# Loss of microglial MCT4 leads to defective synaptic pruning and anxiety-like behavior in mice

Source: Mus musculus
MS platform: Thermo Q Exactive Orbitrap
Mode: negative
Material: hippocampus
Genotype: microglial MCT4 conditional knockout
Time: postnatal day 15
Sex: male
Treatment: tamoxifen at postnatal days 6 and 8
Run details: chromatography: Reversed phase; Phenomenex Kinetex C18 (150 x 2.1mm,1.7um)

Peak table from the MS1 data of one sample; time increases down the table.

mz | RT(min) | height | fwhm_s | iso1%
203.029 | 1.46 | 4.3e3 | 5 | -
111.044 | 1.46 | 3.8e3 | 7 | -
172.885 | 1.47 | 1.3e4 | 39 | -
226.948 | 1.47 | 6.1e3 | 41 | -
166.930 | 1.47 | 5.9e3 | 31 | -
116.932 | 1.47 | 4.9e3 | 10 | -
146.994 | 1.47 | 4.6e3 | 15 | -
227.041 | 1.47 | 3.9e3 | 10 | -
238.912 | 1.47 | 3.7e3 | 3 | -
209.900 | 1.47 | 3.3e3 | 4 | -
189.006 | 1.48 | 2.0e4 | 28 | -
152.970 | 1.48 | 1.7e4 | 19 | -
164.938 | 1.48 | 1.0e4 | 34 | -
220.929 | 1.48 | 8.5e3 | 19 | -
326.110 | 1.48 | 5.6e3 | 12 | -
161.010 | 1.48 | 5.4e3 | 12 | -
206.949 | 1.48 | 4.6e3 | 20 | -
244.982 | 1.48 | 4.2e3 | 5 | -
312.095 | 1.48 | 4.2e3 | 6 | -
114.979 | 1.48 | 3.9e3 | 3 | -
222.976 | 1.48 | 3.4e4 | 26 | -
168.910 | 1.48 | 3.4e4 | 41 | -
210.921 | 1.48 | 3.3e4 | 46 | -
210.958 | 1.48 | 3.1e4 | 42 | -
194.981 | 1.48 | 1.4e4 | 21 | -
117.003 | 1.48 | 1.4e4 | 19 | -
183.909 | 1.48 | 6.5e3 | 34 | -
217.013 | 1.48 | 6.2e3 | 11 | -
141.984 | 1.48 | 4.0e3 | 5 | -
232.978 | 1.48 | 3.7e3 | 3 | -
154.904 | 1.48 | 3.7e3 | 4 | -
185.081 | 1.48 | 3.6e3 | 3 | -
134.922 | 1.48 | 3.3e3 | 4 | -
169.976 | 1.48 | 3.2e3 | 7 | -
168.948 | 1.49 | 4.6e4 | 40 | -
94.982 | 1.49 | 6.3e3 | 5 | -
224.973 | 1.49 | 5.8e3 | 24 | -
145.999 | 1.50 | 5.6e3 | 26 | -
190.918 | 1.50 | 3.4e3 | 4 | -
214.984 | 1.51 | 4.6e3 | 14 | -
136.973 | 1.51 | 3.3e3 | 13 | -
187.918 | 1.52 | 6.9e3 | 38 | -
222.914 | 1.52 | 4.6e3 | 7 | -
274.957 | 1.52 | 3.7e3 | 5 | -
116.024 | 1.52 | 3.4e3 | 5 | -
202.002 | 1.52 | 3.1e3 | 5 | -
180.965 | 1.53 | 1.4e4 | 19 | -
152.915 | 1.53 | 1.4e4 | 41 | -
234.945 | 1.53 | 8.7e3 | 20 | -
246.887 | 1.53 | 7.5e3 | 31 | -
223.976 | 1.53 | 5.3e3 | 21 | -
175.963 | 1.53 | 5.0e3 | 17 | -
256.910 | 1.53 | 5.0e3 | 28 | -
130.094 | 1.53 | 4.5e3 | 12 | -
119.000 | 1.54 | 2.8e3 | 5 | -
288.898 | 1.55 | 6.5e3 | 42 | -
238.989 | 1.55 | 4.2e3 | 12 | -
150.030 | 1.55 | 3.6e3 | 6 | -
92.032 | 1.55 | 3.4e3 | 4 | -
196.943 | 1.55 | 3.9e4 | 42 | -
169.907 | 1.55 | 2.9e4 | 42 | -
186.953 | 1.55 | 1.0e4 | 20 | -
248.924 | 1.55 | 9.6e3 | 11 | -
109.940 | 1.55 | 9.0e3 | 20 | -
176.933 | 1.55 | 6.6e3 | 47 | -
211.904 | 1.55 | 5.9e3 | 20 | -
146.996 | 1.55 | 5.7e3 | 8 | -
154.910 | 1.55 | 5.6e3 | 32 | -
212.932 | 1.56 | 5.3e3 | 24 | -
133.039 | 1.56 | 4.8e3 | 6 | -
93.000 | 1.56 | 3.7e3 | 7 | -
108.055 | 1.56 | 3.5e3 | 4 | -
100.998 | 1.57 | 4.3e4 | 3 | -
229.929 | 1.57 | 2.1e4 | 39 | -
270.942 | 1.57 | 2.0e4 | 46 | -
212.916 | 1.57 | 1.4e4 | 40 | -
99.990 | 1.57 | 8.7e3 | 5 | -
274.883 | 1.57 | 6.3e3 | 34 | -
215.009 | 1.57 | 5.4e3 | 5 | -
158.958 | 1.57 | 4.4e3 | 10 | -
332.981 | 1.58 | 4.7e3 | 11 | -
289.897 | 1.58 | 3.9e3 | 6 | -
253.915 | 1.59 | 6.8e3 | 21 | -
213.934 | 1.59 | 5.4e3 | 17 | -
274.957 | 1.59 | 4.5e3 | 7 | -
122.958 | 1.59 | 4.4e3 | 10 | -
94.976 | 1.59 | 4.4e3 | 7 | -
136.954 | 1.59 | 4.2e3 | 10 | -
238.901 | 1.59 | 3.8e3 | 6 | -
283.264 | 1.59 | 3.4e3 | 4 | -
193.962 | 1.60 | 4.9e4 | 46 | -
194.960 | 1.60 | 1.5e4 | 46 | -
272.938 | 1.60 | 9.3e3 | 36 | -
239.899 | 1.60 | 7.3e3 | 16 | -
108.936 | 1.60 | 5.0e3 | 34 | -
162.980 | 1.60 | 4.8e3 | 19 | -
85.003 | 1.61 | 5.4e4 | 52 | -
134.959 | 1.61 | 1.1e4 | 27 | -
94.003 | 1.61 | 4.2e3 | 9 | -
135.956 | 1.61 | 3.3e4 | 19 | -
